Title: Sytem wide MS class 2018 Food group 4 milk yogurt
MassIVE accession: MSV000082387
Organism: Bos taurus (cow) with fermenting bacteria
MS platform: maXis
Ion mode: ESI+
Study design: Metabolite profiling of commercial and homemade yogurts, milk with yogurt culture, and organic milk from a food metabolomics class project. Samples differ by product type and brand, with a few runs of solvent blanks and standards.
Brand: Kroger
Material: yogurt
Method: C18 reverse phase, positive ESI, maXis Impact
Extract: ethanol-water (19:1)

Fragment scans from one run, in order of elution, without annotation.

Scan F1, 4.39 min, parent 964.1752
• '129.1029' '44'
• '136.0774' '55'
• '187.1077' '51'
• '233.1297' '83'
• '261.1249' '100'
• '299.1401' '51'
• '315.2051' '31'
• '327.1373' '27'
• '357.1560' '25'
• '424.1881' '65'
• '455.1959' '38'
• '495.2284' '52'
• '535.2700' '37'
• '583.2554' '28'
• '623.3242' '44'
• '780.9138' '28'
• '781.4189' '39'
• '809.4236' '44'
• '854.4529' '28'
• '854.9537' '34'
• '883.4377' '32'
• '884.4385' '28'

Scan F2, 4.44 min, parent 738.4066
• '86.0983' '33'
• '183.1496' '35'
• '211.1462' '39'
• '231.1708' '79'
• '263.1403' '100'
• '395.2082' '72'
• '410.2134' '51'
• '410.7150' '37'
• '441.3090' '40'
• '443.7337' '36'
• '458.7418' '53'
• '459.2438' '38'
• '500.2738' '51'
• '500.7747' '50'
• '501.2786' '40'
• '515.2833' '80'
• '515.7830' '59'
• '571.8239' '34'
• '615.3593' '75'
• '615.8577' '76'
• '630.3659' '87'
• '630.8659' '67'

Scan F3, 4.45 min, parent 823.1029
• '70.0685' '4'
• '133.0627' '5'
• '136.0773' '7'
• '155.0830' '10'
• '183.1517' '12'
• '213.0892' '10'
• '217.1375' '8'
• '230.1147' '100'
• '231.1165' '13'
• '245.1278' '6'
• '252.1364' '9'
• '263.1414' '4'
• '337.2245' '29'
• '338.2315' '6'
• '365.2200' '18'
• '366.2224' '4'
• '399.2021' '5'
• '494.2738' '8'
• '594.3325' '7'
• '609.3420' '7'
• '618.8079' '4'
• '733.3931' '6'

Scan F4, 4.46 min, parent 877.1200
• '70.0678' '8'
• '136.0759' '19'
• '147.0724' '10'
• '155.0825' '12'
• '183.1525' '18'
• '213.0889' '16'
• '217.1317' '7'
• '230.1159' '100'
• '231.1175' '15'
• '244.1306' '7'
• '245.1288' '8'
• '252.1293' '6'
• '310.1448' '8'
• '337.2242' '28'
• '365.2202' '16'
• '408.1946' '7'
• '415.2351' '6'
• '581.3475' '7'
• '594.3248' '13'
• '595.3392' '6'
• '609.3409' '9'
• '772.4097' '7'

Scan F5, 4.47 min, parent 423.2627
• '70.0681' '11'
• '72.0830' '7'
• '86.0985' '34'
• '101.0729' '13'
• '132.1039' '17'
• '136.0770' '87'
• '137.0789' '10'
• '183.1506' '100'
• '184.1537' '13'
• '204.1402' '7'
• '211.1459' '94'
• '212.1485' '14'
• '228.1711' '14'
• '242.1512' '11'
• '246.1253' '8'
• '247.1100' '12'
• '264.1371' '13'
• '306.2195' '23'
• '324.2303' '21'
• '339.2048' '81'
• '340.2072' '15'
• '341.2570' '15'

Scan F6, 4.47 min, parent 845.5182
• '183.1505' '12'
• '211.1455' '19'
• '264.1371' '6'
• '292.1314' '8'
• '324.2298' '8'
• '339.2051' '33'
• '340.2080' '7'
• '391.2018' '7'
• '452.2894' '31'
• '453.2924' '9'
• '502.2684' '18'
• '503.2702' '6'
• '504.2839' '7'
• '522.2947' '7'
• '587.3598' '9'
• '601.3374' '12'
• '615.3537' '26'
• '616.3563' '11'
• '714.4226' '23'
• '715.4245' '10'
• '732.4330' '9'
• '845.5178' '100'

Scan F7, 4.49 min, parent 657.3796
• '86.0984' '38'
• '183.1506' '50'
• '211.1458' '48'
• '231.1717' '100'
• '395.2084' '79'
• '395.7096' '39'
• '396.2148' '32'
• '404.7291' '32'
• '410.2141' '56'
• '419.2194' '74'
• '419.7196' '38'
• '443.7345' '49'
• '444.2354' '32'
• '458.7396' '52'
• '467.7453' '42'
• '500.2786' '56'
• '500.7779' '38'
• '515.2825' '46'
• '515.7841' '33'
• '524.2885' '42'
• '524.7889' '31'
• '630.8657' '31'

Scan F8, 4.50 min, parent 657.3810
• '86.0988' '50'
• '183.1505' '58'
• '211.1460' '46'
• '231.1721' '100'
• '381.2118' '38'
• '395.2082' '91'
• '395.7108' '46'
• '396.2155' '33'
• '404.7300' '35'
• '405.2261' '36'
• '410.2137' '59'
• '419.2195' '79'
• '419.7204' '47'
• '443.7361' '48'
• '458.7410' '47'
• '459.2431' '33'
• '467.7455' '47'
• '500.2772' '55'
• '500.7785' '44'
• '515.2834' '46'
• '515.7855' '32'
• '524.2872' '38'

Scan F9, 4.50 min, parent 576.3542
• '70.0680' '9'
• '86.0987' '19'
• '127.0884' '9'
• '155.0831' '18'
• '183.1507' '28'
• '211.1460' '16'
• '231.1722' '35'
• '331.1949' '12'
• '342.2055' '30'
• '342.7071' '14'
• '356.2027' '17'
• '390.7325' '49'
• '391.2336' '27'
• '404.7299' '100'
• '405.2311' '52'
• '405.7327' '13'
• '410.2541' '18'
• '447.2750' '25'
• '447.7760' '15'
• '461.2725' '19'
• '461.7742' '11'
• '467.2757' '12'

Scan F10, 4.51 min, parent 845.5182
• '183.1514' '14'
• '211.1457' '22'
• '231.1716' '16'
• '292.1319' '11'
• '339.2035' '39'
• '404.7285' '31'
• '405.2256' '12'
• '452.2887' '30'
• '461.2710' '19'
• '502.2690' '21'
• '503.2728' '11'
• '504.2861' '11'
• '517.8119' '13'
• '576.3558' '14'
• '587.3514' '11'
• '601.3414' '11'
• '615.3531' '31'
• '616.3588' '12'
• '711.3995' '13'
• '714.4240' '23'
• '715.4210' '11'
• '845.5183' '100'

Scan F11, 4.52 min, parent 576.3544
• '70.0683' '17'
• '86.0990' '29'
• '127.0882' '14'
• '155.0831' '28'
• '183.1508' '37'
• '211.1460' '20'
• '231.1722' '37'
• '313.6946' '12'
• '331.1956' '14'
• '342.2056' '40'
• '342.7076' '19'
• '356.2035' '18'
• '390.7322' '59'
• '391.2336' '28'
• '404.7300' '100'
• '405.2312' '53'
• '405.7329' '13'
• '410.2539' '26'
• '447.2750' '24'
• '447.7764' '14'
• '461.2727' '17'
• '467.2761' '17'

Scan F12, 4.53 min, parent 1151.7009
• '410.2534' '2'
• '467.2772' '1'
• '583.3205' '1'
• '682.3956' '2'
• '683.3996' '1'
• '1052.6099' '1'
• '1151.6997' '100'

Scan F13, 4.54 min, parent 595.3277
• '423.6997' '6'
• '457.7336' '19'
• '458.2377' '10'
• '458.7386' '8'
• '466.2461' '12'
• '466.7532' '6'
• '471.2355' '6'
• '480.7435' '8'
• '481.2458' '6'
• '501.7744' '7'
• '514.2781' '7'
• '522.7947' '9'
• '523.2920' '8'
• '537.2800' '13'
• '537.7797' '8'
• '538.2836' '6'
• '545.7947' '8'
• '546.2979' '8'
• '586.8167' '23'
• '587.3193' '20'
• '587.8132' '6'
• '595.3277' '100'

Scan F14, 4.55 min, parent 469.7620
• '84.0471' '14'
• '86.0989' '40'
• '102.0568' '15'
• '112.0880' '17'
• '120.0825' '100'
• '139.0518' '14'
• '157.0624' '17'
• '166.0887' '24'
• '181.0626' '27'
• '183.1140' '17'
• '185.1049' '19'
• '199.0716' '29'
• '226.0858' '26'
• '244.0932' '14'
• '253.1683' '43'
• '259.1577' '28'
• '294.1465' '41'
• '305.1620' '19'
• '313.1595' '16'
• '322.1878' '16'
• '435.2736' '15'
• '452.2320' '21'

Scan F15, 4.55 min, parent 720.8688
• '129.1039' '25'
• '136.0777' '12'
• '187.1091' '34'
• '200.1407' '11'
• '233.1299' '100'
• '234.1328' '18'
• '261.1251' '60'
• '262.1291' '11'
• '315.2054' '15'
• '363.2071' '9'
• '405.2151' '17'
• '405.7174' '10'
• '424.1904' '31'
• '425.1934' '13'
• '469.2480' '11'
• '495.2273' '23'
• '496.2314' '8'
• '535.2745' '13'
• '535.7734' '9'
• '549.3062' '8'
• '623.3228' '26'
• '624.3273' '9'

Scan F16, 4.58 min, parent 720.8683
• '70.0676' '16'
• '86.0988' '13'
• '129.1040' '31'
• '136.0782' '15'
• '187.1084' '36'
• '200.1404' '17'
• '231.1144' '8'
• '233.1306' '100'
• '234.1341' '17'
• '244.1314' '9'
• '261.1253' '57'
• '262.1263' '10'
• '315.2028' '11'
• '405.2165' '14'
• '405.7187' '11'
• '424.1890' '31'
• '425.1934' '13'
• '469.2451' '10'
• '495.2281' '26'
• '496.2288' '9'
• '535.2738' '12'
• '623.3241' '19'

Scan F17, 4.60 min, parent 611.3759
• '70.0679' '16'
• '86.0985' '33'
• '183.1511' '46'
• '211.1450' '30'
• '225.1235' '14'
• '231.1725' '45'
• '269.1639' '26'
• '303.6922' '25'
• '317.6892' '34'
• '377.2264' '54'
• '377.7291' '30'
• '391.2242' '100'
• '391.7261' '51'
• '392.2296' '17'
• '430.7483' '15'
• '439.7508' '80'
• '440.2522' '34'
• '441.3073' '14'
• '480.2976' '19'
• '496.2930' '40'
• '496.7951' '29'
• '537.3174' '31'

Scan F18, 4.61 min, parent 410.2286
• '70.0686' '7'
• '86.0992' '22'
• '101.0735' '6'
• '103.0561' '13'
• '104.0551' '15'
• '120.0830' '100'
• '121.0843' '11'
• '132.1042' '11'
• '155.0832' '6'
• '172.1117' '7'
• '181.0981' '7'
• '183.1509' '39'
• '201.1076' '18'
• '211.1451' '19'
• '228.1709' '9'
• '229.1030' '18'
• '242.1542' '7'
• '324.1762' '15'
• '339.2068' '34'
• '342.1871' '33'
• '343.1898' '6'
• '359.2124' '10'

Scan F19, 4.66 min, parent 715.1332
• '70.0684' '15'
• '86.0983' '11'
• '110.0730' '29'
• '183.1511' '32'
• '211.1445' '26'
• '217.1201' '80'
• '235.1232' '10'
• '251.1510' '12'
• '308.1611' '10'
• '314.1734' '100'
• '315.1768' '19'
• '324.2315' '10'
• '326.1754' '10'
• '327.1799' '9'
• '336.1583' '12'
• '363.1805' '18'
• '443.2079' '13'
• '473.2187' '16'
• '491.2294' '19'
• '556.2915' '12'
• '586.3026' '14'
• '604.3123' '19'

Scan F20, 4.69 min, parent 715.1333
• '70.0677' '15'
• '110.0733' '25'
• '183.1511' '30'
• '211.1463' '25'
• '217.1201' '75'
• '223.1576' '9'
• '235.1219' '14'
• '251.1517' '10'
• '296.1625' '10'
• '314.1736' '100'
• '315.1772' '21'
• '326.1752' '12'
• '327.1735' '10'
• '336.1591' '12'
• '363.1798' '10'
• '443.2104' '10'
• '473.2200' '18'
• '491.2318' '14'
• '556.2927' '14'
• '557.2947' '9'
• '586.3026' '13'
• '604.3112' '16'

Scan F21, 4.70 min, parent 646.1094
• '70.0683' '9'
• '110.0725' '21'
• '166.0632' '27'
• '183.1515' '21'
• '211.1467' '26'
• '217.1196' '55'
• '223.1586' '28'
• '234.1264' '20'
• '235.1230' '10'
• '251.1526' '100'
• '252.1545' '18'
• '266.1284' '11'
• '296.1631' '10'
• '314.1739' '49'
• '315.1789' '12'
• '336.2176' '11'
• '363.1779' '10'
• '364.2371' '65'
• '365.2401' '10'
• '376.2012' '14'
• '574.3776' '28'
• '575.3798' '9'

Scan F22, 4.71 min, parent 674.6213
• '70.0685' '19'
• '110.0734' '47'
• '159.0937' '11'
• '183.1510' '32'
• '211.1455' '33'
• '217.1210' '77'
• '223.1566' '17'
• '235.1219' '15'
• '251.1530' '27'
• '266.1280' '14'
• '314.1740' '85'
• '315.1766' '18'
• '324.2344' '12'
• '347.1873' '28'
• '363.1797' '14'
• '365.1967' '100'
• '366.2003' '22'
• '393.2416' '23'
• '393.7467' '12'
• '478.2815' '59'
• '479.2847' '13'
• '575.3334' '13'

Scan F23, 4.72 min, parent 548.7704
• '101.0734' '8'
• '120.0828' '100'
• '121.0861' '12'
• '132.1046' '7'
• '183.1511' '23'
• '191.1194' '8'
• '211.1462' '11'
• '228.1729' '7'
• '278.1316' '8'
• '279.1729' '13'
• '297.0952' '16'
• '325.0870' '15'
• '327.1039' '20'
• '337.0898' '9'
• '339.2070' '33'
• '345.1149' '23'
• '355.0998' '24'
• '363.1227' '6'
• '373.1076' '16'
• '391.1221' '8'
• '410.2441' '14'
• '535.2295' '7'

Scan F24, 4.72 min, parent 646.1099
• '70.0688' '21'
• '110.0737' '22'
• '166.0636' '21'
• '183.1509' '37'
• '199.1082' '9'
• '211.1452' '26'
• '217.1207' '54'
• '223.1566' '27'
• '234.1262' '25'
• '235.1244' '14'
• '251.1530' '100'
• '252.1586' '16'
• '266.1292' '10'
• '296.1626' '9'
• '314.1740' '37'
• '324.2311' '11'
• '363.1785' '11'
• '364.2392' '58'
• '365.2412' '17'
• '376.1982' '13'
• '574.3756' '27'
• '575.3790' '9'

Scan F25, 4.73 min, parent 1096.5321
• '183.1512' '13'
• '325.0887' '16'
• '327.1017' '14'
• '339.2070' '65'
• '340.2076' '15'
• '355.0985' '30'
• '410.2443' '53'
• '452.1544' '15'
• '478.2697' '28'
• '557.3149' '27'
• '565.2404' '20'
• '688.4092' '100'
• '689.4113' '39'
• '693.2957' '34'
• '734.3239' '18'
• '746.3226' '14'
• '764.3328' '44'
• '765.3362' '27'
• '1042.5001' '39'
• '1043.5039' '28'
• '1078.5222' '22'
• '1079.5295' '16'

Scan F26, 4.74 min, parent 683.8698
• '86.0992' '62'
• '101.0731' '19'
• '120.0829' '89'
• '136.0779' '25'
• '165.0557' '22'
• '182.0838' '31'
• '183.1515' '23'
• '199.1831' '22'
• '231.1732' '34'
• '293.1659' '30'
• '295.1689' '45'
• '307.1626' '19'
• '371.1926' '100'
• '371.6964' '42'
• '403.1800' '43'
• '406.7110' '76'
• '407.2143' '38'
• '480.2472' '34'
• '480.7477' '19'
• '585.3229' '20'
• '613.3196' '55'
• '614.3201' '22'

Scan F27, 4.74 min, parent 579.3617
• '86.0995' '9'
• '110.0738' '25'
• '130.0515' '44'
• '147.0785' '61'
• '183.1524' '21'
• '211.1468' '19'
• '223.1577' '9'
• '251.1534' '14'
• '260.1624' '27'
• '347.1866' '20'
• '348.1794' '8'
• '365.1975' '100'
• '366.2000' '21'
• '392.2333' '9'
• '393.2405' '22'
• '393.7433' '10'
• '450.2854' '8'
• '470.3037' '9'
• '478.2827' '58'
• '479.2869' '15'
• '489.2896' '8'
• '575.3343' '12'

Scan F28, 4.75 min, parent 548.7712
• '101.0734' '13'
• '103.0560' '10'
• '120.0826' '100'
• '132.1043' '8'
• '183.1515' '19'
• '191.1213' '9'
• '211.1455' '11'
• '228.1742' '10'
• '278.1294' '11'
• '279.0957' '9'
• '279.1738' '13'
• '297.0939' '13'
• '325.0891' '13'
• '327.1055' '19'
• '337.0884' '12'
• '339.2066' '34'
• '340.2059' '13'
• '345.1127' '29'
• '355.1005' '25'
• '363.1247' '8'
• '373.1093' '20'
• '410.2459' '17'

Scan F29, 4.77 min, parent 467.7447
• '86.0995' '14'
• '101.0733' '11'
• '103.0569' '7'
• '120.0830' '100'
• '121.0869' '10'
• '132.1036' '13'
• '153.0691' '10'
• '155.0850' '8'
• '171.0789' '55'
• '172.1110' '12'
• '183.1517' '68'
• '184.1547' '9'
• '200.1061' '7'
• '211.1475' '26'
• '219.0825' '41'
• '228.1743' '12'
• '242.1525' '7'
• '247.0780' '13'
• '339.2074' '42'
• '340.2091' '9'
• '344.1325' '12'
• '410.2440' '16'

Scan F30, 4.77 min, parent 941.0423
• '231.1739' '38'
• '308.1282' '34'
• '331.0970' '25'
• '336.1232' '43'
• '338.1387' '30'
• '348.1236' '42'
• '366.1346' '58'
• '384.1456' '48'
• '441.3122' '53'
• '730.9617' '37'
• '731.4628' '32'
• '898.5210' '42'
• '899.0215' '40'
• '899.5227' '24'
• '913.5250' '74'
• '914.0255' '70'
• '914.5255' '47'
• '922.5312' '25'
• '931.5360' '63'
• '932.0369' '63'
• '932.5375' '40'
• '941.0435' '100'
